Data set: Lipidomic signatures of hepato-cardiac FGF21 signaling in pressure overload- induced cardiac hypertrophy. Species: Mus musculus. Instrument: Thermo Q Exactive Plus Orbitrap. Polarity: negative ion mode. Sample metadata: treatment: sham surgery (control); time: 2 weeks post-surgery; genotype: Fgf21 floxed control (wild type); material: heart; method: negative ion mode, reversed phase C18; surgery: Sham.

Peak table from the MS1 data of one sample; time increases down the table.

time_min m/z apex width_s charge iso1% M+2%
13.55 880.5174 8.7e4 4 - - -
13.55 800.5550 8.7e4 2 - - -
13.55 427.0214 7.4e4 83 - - -
13.55 377.0249 7.2e4 16 - - -
13.55 279.0066 6.4e4 62 - - -
13.55 547.0584 6.4e4 63 - - -
13.55 581.0443 6.2e4 21 - - -
13.56 854.5023 1.8e5 3 1 43 -
13.56 903.5063 1.8e5 4 1 42 -
13.56 883.6922 1.4e5 5 1 58 -
13.56 929.5217 1.1e5 4 - - -
13.56 212.9971 8.8e4 5 - - -
13.56 539.0348 8.0e4 35 - - -
13.57 769.6235 1.9e5 4 1 48 -
13.57 872.6184 1.6e5 4 1 49 -
13.57 816.5929 1.4e5 5 1 53 -
13.57 154.9913 7.9e4 59 - - -
13.57 902.5068 6.9e4 4 - - -
13.57 974.6166 6.9e4 8 - - -
13.57 888.6620 6.7e4 6 - - -
13.57 627.0290 6.6e4 44 - - -
13.58 233.0040 1.4e5 248 - - -
13.58 389.0062 8.0e4 43 - - -
13.58 289.0118 7.0e4 44 - - -
13.60 743.6083 2.0e5 5 1 62 -
13.60 341.0044 1.4e5 246 - - -
13.60 218.9880 1.3e5 24 - - -
13.60 1213.7674 9.4e4 12 1 76 -
13.60 347.0139 6.9e4 34 - - -
13.62 387.0268 1.2e5 45 - - -
13.62 319.0026 1.0e5 20 - - -
13.62 936.6715 8.5e4 6 1 66 -
13.62 435.0275 7.4e4 51 - - -
13.62 399.0268 7.1e4 64 - - -
13.62 797.6558 7.0e4 6 - - -
13.62 219.0044 6.9e4 33 - - -
13.63 391.0020 1.0e5 39 - - -
13.63 682.6002 1.0e5 6 - - -
13.63 509.0245 8.7e4 72 - - -
13.63 397.0309 8.0e4 188 - - -
13.63 403.0020 7.4e4 15 - - -
13.63 164.9957 6.3e4 82 - - -
13.63 545.0426 6.2e4 11 - - -
13.63 305.0033 6.2e4 32 - - -
13.66 844.6086 2.3e5 12 1 46 -
13.66 830.6084 1.5e5 5 - - -
13.66 832.6099 1.4e5 12 - - -
13.66 152.9957 1.1e5 33 - - -
13.66 910.6552 9.6e4 6 - - -
13.66 268.9857 8.9e4 11 - - -
13.66 212.9970 8.4e4 4 - - -
13.66 385.0113 8.1e4 36 - - -
13.66 619.0215 8.0e4 55 - - -
13.66 483.0455 7.9e4 88 - - -
13.66 577.0319 7.0e4 135 - - -
13.66 563.0333 6.6e4 47 - - -
13.66 168.9896 6.2e4 12 - - -
13.67 1072.7386 3.0e5 3 - - -
13.67 198.8635 2.4e5 6 - - -
13.67 259.9010 1.7e5 10 - - -
13.67 921.5168 1.6e5 4 1 58 -
13.67 670.6002 1.5e5 5 - - -
13.67 872.5122 1.3e5 4 1 58 -
13.67 202.8563 1.2e5 8 - - -
13.67 194.9878 1.0e5 96 - - -
13.67 161.9124 8.7e4 8 - - -
13.67 245.0041 8.4e4 12 - - -
13.67 840.5747 8.4e4 4 - - -
13.67 505.0116 8.1e4 25 - - -
13.67 271.0013 7.9e4 51 - - -
13.67 433.0485 6.9e4 52 - - -
13.67 287.0127 6.9e4 79 - - -
13.67 894.6238 6.7e4 8 - - -
13.67 221.0241 6.6e4 34 - - -
13.69 871.6633 1.4e5 5 - - -
13.69 423.0081 1.2e5 28 - - -
13.69 726.5818 9.0e4 9 - - -
13.69 920.5177 7.7e4 5 - - -
13.69 230.9870 7.1e4 28 - - -
13.70 742.5774 7.7e4 7 - - -
13.72 912.6715 1.6e5 6 - - -
13.72 209.0036 1.2e5 81 - - -
13.72 759.5984 1.1e5 5 - - -
13.72 358.9955 9.4e4 84 - - -
13.72 551.0334 8.2e4 101 - - -
13.72 212.9971 7.9e4 4 - - -
13.72 499.0208 6.8e4 85 - - -
13.72 595.0230 6.3e4 13 - - -
13.74 848.6189 2.8e5 5 1 70 -
13.74 1383.8741 2.2e5 4 1 90 -
13.74 170.9863 1.6e5 252 - - -
13.74 186.9978 1.1e5 95 - - -
13.74 300.9919 1.1e5 9 - - -
13.74 513.0189 7.9e4 22 - - -
13.74 401.0426 7.7e4 46 - - -
13.74 395.0154 7.6e4 10 - - -
13.74 216.9924 7.4e4 79 - - -
13.74 1008.6212 7.4e4 3 - - -
13.74 207.0043 7.4e4 28 - - -
13.74 244.9852 7.2e4 33 - - -
13.74 485.0052 6.8e4 13 - - -
13.74 623.0345 6.4e4 81 - - -
13.74 381.0200 6.3e4 24 - - -
13.74 597.0555 6.3e4 55 - - -
13.74 443.0163 6.2e4 22 - - -
13.75 776.5724 3.0e5 5 1 50 -
13.75 718.5093 2.7e5 3 1 63 -
13.75 308.9980 1.5e5 10 - - -
13.75 405.0172 1.2e5 55 - - -
13.75 332.9985 8.4e4 47 - - -
13.75 245.0040 7.4e4 6 - - -
13.75 307.0025 7.0e4 52 - - -
13.75 319.0391 6.4e4 13 - - -
13.76 174.9550 2.9e5 323 - - -
13.76 243.9529 1.1e5 5 - - -
13.76 870.6243 9.0e4 17 - - -
13.76 220.9838 7.3e4 177 - - -
13.76 850.6661 6.6e4 5 - - -
13.77 243.8991 2.0e5 4 - - -
13.77 1004.7269 1.2e5 3 - - -
13.77 206.9879 9.3e4 81 - - -
13.77 303.0076 7.4e4 60 - - -
13.78 219.8322 9.5e4 8 - - -
13.78 199.8502 9.1e4 8 - - -
13.78 230.9882 8.0e4 22 - - -
13.79 907.6947 2.3e5 7 1 73 27
13.79 397.0110 6.5e4 45 - - -
13.80 342.8557 1.3e5 72 - - -
13.80 337.0299 1.1e5 234 - - -
13.80 1048.7392 9.5e4 4 1 76 -
13.80 315.0079 7.8e4 200 - - -
13.80 190.8874 6.5e4 27 - - -
13.80 385.0314 6.4e4 16 - - -
13.81 341.8580 1.3e5 71 - - -
13.81 946.6916 8.9e4 8 1 65 -
13.82 913.6640 2.8e5 6 1 53 -
13.82 835.6481 2.7e5 6 1 47 25
13.82 862.6664 2.5e5 6 1 49 -
13.82 785.6447 1.9e5 5 1 48 -
13.82 226.9944 1.6e5 245 - - -
13.82 785.6588 1.3e5 5 1 53 -
13.82 782.6088 1.2e5 5 1 50 -
13.82 1074.7546 9.5e4 3 1 67 -
13.82 824.6162 7.9e4 6 - - -
13.82 159.8927 7.3e4 68 - - -
13.84 993.6073 2.2e5 6 - - -
13.84 451.0392 1.0e5 224 - - -
13.84 320.9983 7.7e4 114 - - -
13.85 695.5046 1.8e5 17 1 45 -
13.85 848.6388 7.5e4 4 - - -
13.85 626.5487 6.6e4 11 - - -
13.86 767.5698 2.6e5 4 - - -
13.86 669.5799 2.1e5 4 - - -
13.86 874.6554 9.6e4 10 1 62 -
13.86 535.0219 6.2e4 15 - - -
13.87 754.5657 1.1e5 3 - - -
13.87 221.0038 6.6e4 37 - - -
13.87 920.6768 6.5e4 6 1 79 -
13.87 481.0299 6.2e4 75 - - -
13.89 1050.7554 2.0e5 5 1 58 -
13.89 860.6183 9.9e4 4 - - -
13.89 301.9560 9.3e4 11 - - -
13.90 215.8454 1.6e5 15 - - -
13.90 1056.7428 1.3e5 9 1 74 -
13.90 1189.7674 7.1e4 14 - - -
13.91 245.0036 6.4e4 6 - - -
13.92 757.6239 7.1e4 3 - - -
13.94 798.5929 3.0e5 6 1 66 21
13.94 245.8947 1.9e5 12 - - -
13.94 701.6063 8.6e4 6 - - -
13.94 245.0042 7.8e4 10 - - -
13.94 171.8842 6.6e4 10 - - -
13.94 287.9040 6.3e4 14 - - -
13.97 720.5771 2.1e5 4 1 48 -
13.97 644.5575 1.7e5 4 - - -
13.97 786.6030 1.1e5 6 1 45 -
13.97 569.0242 8.3e4 67 - - -
13.97 359.0143 6.4e4 43 - - -
13.99 1055.7343 8.6e4 5 - - -
13.99 212.9974 8.6e4 22 - - -
14.00 202.8564 1.7e5 13 - - -
14.00 219.8323 1.6e5 13 - - -
14.01 956.6516 2.3e5 4 1 77 -
14.01 832.6253 2.2e5 7 1 55 -
14.01 199.8503 1.9e5 12 - - -
14.01 243.9530 1.7e5 14 - - -
14.01 782.6083 1.6e5 6 1 52 -
14.01 190.8583 1.3e5 12 - - -
14.01 340.9410 1.0e5 10 - - -
14.01 859.6642 6.9e4 3 - - -
14.02 704.6211 2.7e5 4 1 50 -
14.02 259.9011 2.2e5 13 - - -
14.02 244.8971 2.0e5 11 - - -
14.02 217.8777 1.7e5 12 - - -
14.02 988.6778 1.7e5 2 1 65 -
14.02 818.5990 1.2e5 2 - - -
14.02 161.9124 1.0e5 13 - - -
14.03 893.6685 1.8e5 3 1 65 -
14.03 401.8813 1.4e5 12 1 34 -
14.03 277.8749 7.8e4 13 - - -
